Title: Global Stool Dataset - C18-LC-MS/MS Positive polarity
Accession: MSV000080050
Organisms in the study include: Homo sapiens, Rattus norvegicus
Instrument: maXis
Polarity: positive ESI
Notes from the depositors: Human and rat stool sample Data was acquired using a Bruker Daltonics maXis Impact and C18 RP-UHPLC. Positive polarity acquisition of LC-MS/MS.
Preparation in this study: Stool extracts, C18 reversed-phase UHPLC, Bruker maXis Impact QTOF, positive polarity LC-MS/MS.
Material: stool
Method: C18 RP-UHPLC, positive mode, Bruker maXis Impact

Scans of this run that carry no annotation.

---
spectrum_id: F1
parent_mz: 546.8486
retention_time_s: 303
peak_list:
  133.088: 100
  177.114: 77
  144.078: 27
  102.069: 22
  166.092: 17
  155.101: 15
  221.142: 14
  124.081: 11
  146.095: 8
  134.091: 7
  265.167: 7
  188.105: 7
  175.099: 6
  178.116: 6
  142.088: 6
  435.228: 5
  131.071: 5
  210.115: 5
  168.112: 4
  114.092: 4
  243.121: 4
  375.202: 4
  156.104: 4
  479.254: 4
  331.174: 3
  437.244: 3
  347.168: 3
  419.230: 3

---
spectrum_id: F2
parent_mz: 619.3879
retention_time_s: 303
peak_list:
  133.089: 100
  177.117: 38
  145.089: 13
  175.100: 9
  101.063: 8
  124.083: 8
  102.069: 8
  134.092: 8
  540.017: 7
  221.143: 6
  131.073: 4
  239.154: 4
  146.095: 4
  189.116: 4
  178.119: 4
  155.102: 3
  558.031: 3
  139.089: 3
  171.106: 3
  393.977: 3
  327.208: 3
  283.180: 3
  413.987: 3
  476.005: 3
  331.963: 2
  478.002: 2
  156.105: 2
  219.127: 2

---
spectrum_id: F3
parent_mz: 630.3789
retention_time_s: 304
peak_list:
  133.088: 100
  177.116: 50
  481.271: 37
  525.300: 36
  437.245: 33
  569.331: 29
  393.219: 29
  349.189: 23
  613.354: 18
  625.354: 18
  144.080: 17
  537.302: 17
  145.088: 17
  581.328: 15
  305.165: 14
  493.272: 13
  166.093: 11
  221.144: 11
  261.138: 11
  131.072: 10
  570.330: 10
  405.219: 10
  526.306: 9
  101.062: 9
  175.100: 9
  482.273: 9
  614.352: 8
  449.245: 8

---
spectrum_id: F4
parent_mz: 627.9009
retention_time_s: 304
peak_list:
  133.089: 100
  177.116: 50
  481.272: 34
  525.299: 29
  569.324: 25
  581.325: 22
  613.353: 22
  437.246: 21
  393.217: 17
  145.090: 15
  625.352: 14
  349.192: 13
  537.304: 12
  144.080: 12
  101.062: 11
  305.167: 11
  166.095: 11
  405.220: 10
  570.334: 10
  493.273: 10
  221.143: 10
  131.073: 9
  261.134: 8
  188.110: 8
  134.093: 7
  526.303: 7
  102.070: 6
  175.100: 6

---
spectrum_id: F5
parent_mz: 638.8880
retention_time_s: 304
peak_list:
  133.089: 100
  177.116: 45
  145.089: 18
  175.100: 10
  221.143: 8
  102.070: 8
  101.062: 7
  131.073: 6
  134.092: 6
  155.103: 6
  124.084: 5
  189.115: 5
  178.120: 4
  171.106: 4
  239.151: 3
  215.132: 3
  283.181: 3
  146.095: 3
  195.125: 3
  139.088: 3
  265.171: 2
  99.046: 2
  161.104: 2
  127.078: 2
  117.094: 2
  327.208: 2
  371.235: 2
  199.129: 2

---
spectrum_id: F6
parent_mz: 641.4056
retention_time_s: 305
peak_list:
  133.090: 100
  177.117: 38
  145.089: 17
  101.063: 8
  102.070: 8
  134.093: 7
  124.083: 7
  175.101: 6
  131.074: 6
  221.144: 6
  178.120: 4
  146.095: 3
  189.116: 3
  117.094: 3
  638.862: 3
  155.102: 3
  139.089: 3
  283.182: 3
  99.047: 3
  638.360: 3
  327.208: 2
  265.170: 2
  239.154: 2
  219.129: 2
  195.127: 2
  89.062: 2
  171.106: 2
  639.366: 2

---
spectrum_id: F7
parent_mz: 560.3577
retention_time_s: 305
peak_list:
  133.089: 100
  102.070: 48
  177.117: 39
  124.084: 34
  155.103: 16
  146.097: 13
  111.075: 8
  134.093: 7
  131.073: 6
  175.099: 5
  221.143: 4
  178.120: 4
  168.112: 4
  117.094: 3
  159.105: 3
  115.078: 3
  557.814: 3
  199.129: 3
  113.062: 2
  557.316: 2
  144.082: 2
  89.062: 2
  265.173: 2
  558.315: 2
  120.081: 1
  283.182: 1
  222.146: 1
  219.129: 1

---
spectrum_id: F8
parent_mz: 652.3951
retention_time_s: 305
peak_list:
  133.089: 100
  177.117: 44
  481.274: 35
  525.304: 33
  569.330: 29
  613.358: 25
  437.248: 22
  393.219: 21
  349.193: 17
  581.330: 17
  144.081: 15
  537.302: 14
  625.357: 14
  221.145: 12
  493.277: 11
  526.307: 11
  570.332: 10
  305.165: 10
  145.089: 10
  166.094: 9
  449.249: 9
  482.277: 8
  614.362: 8
  438.251: 7
  134.092: 7
  175.099: 7
  405.219: 6
  261.139: 6

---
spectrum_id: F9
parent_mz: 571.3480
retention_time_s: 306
peak_list:
  133.089: 100
  177.117: 68
  144.081: 41
  166.094: 21
  221.144: 21
  102.070: 14
  124.083: 10
  188.108: 7
  155.102: 6
  146.098: 6
  134.092: 6
  175.100: 5
  265.172: 5
  375.209: 5
  131.074: 5
  122.066: 4
  117.094: 4
  243.129: 4
  287.154: 3
  199.131: 3
  435.234: 3
  419.236: 3
  567.314: 3
  168.112: 3
  305.164: 3
  481.273: 3
  199.099: 3
  178.120: 3

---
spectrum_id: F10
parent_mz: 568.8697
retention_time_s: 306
peak_list:
  133.090: 100
  177.117: 72
  144.081: 27
  221.144: 22
  166.094: 19
  102.070: 17
  155.103: 14
  124.084: 12
  188.108: 9
  146.098: 9
  131.074: 7
  134.093: 6
  178.121: 6
  265.171: 5
  331.179: 4
  525.305: 4
  175.102: 4
  507.298: 4
  481.274: 4
  393.220: 3
  89.062: 3
  168.108: 3
  463.266: 3
  419.233: 3
  567.308: 3
  551.313: 3
  349.191: 3
  309.199: 3

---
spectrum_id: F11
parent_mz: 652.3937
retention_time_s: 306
peak_list:
  133.089: 100
  177.116: 46
  569.329: 36
  525.300: 35
  481.273: 30
  437.246: 25
  393.220: 21
  613.352: 19
  349.191: 18
  581.330: 18
  625.355: 16
  144.079: 14
  145.089: 13
  493.271: 12
  537.301: 10
  221.143: 10
  305.164: 10
  166.095: 9
  449.247: 9
  526.304: 9
  570.334: 8
  101.062: 8
  482.276: 7
  261.137: 7
  175.100: 6
  405.217: 6
  614.359: 6
  134.092: 6

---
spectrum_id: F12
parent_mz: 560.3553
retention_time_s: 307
peak_list:
  133.089: 100
  177.117: 51
  102.070: 44
  124.083: 33
  155.101: 17
  146.097: 17
  134.091: 6
  111.075: 6
  117.095: 5
  131.071: 5
  175.100: 5
  115.077: 4
  168.109: 4
  178.121: 3
  221.144: 3
  135.099: 3
  113.062: 3
  159.104: 3
  120.086: 2
  190.128: 2
  89.061: 2
  156.105: 2
  164.109: 2
  481.282: 2
  103.073: 2
  265.166: 2
  199.128: 2
  132.084: 2
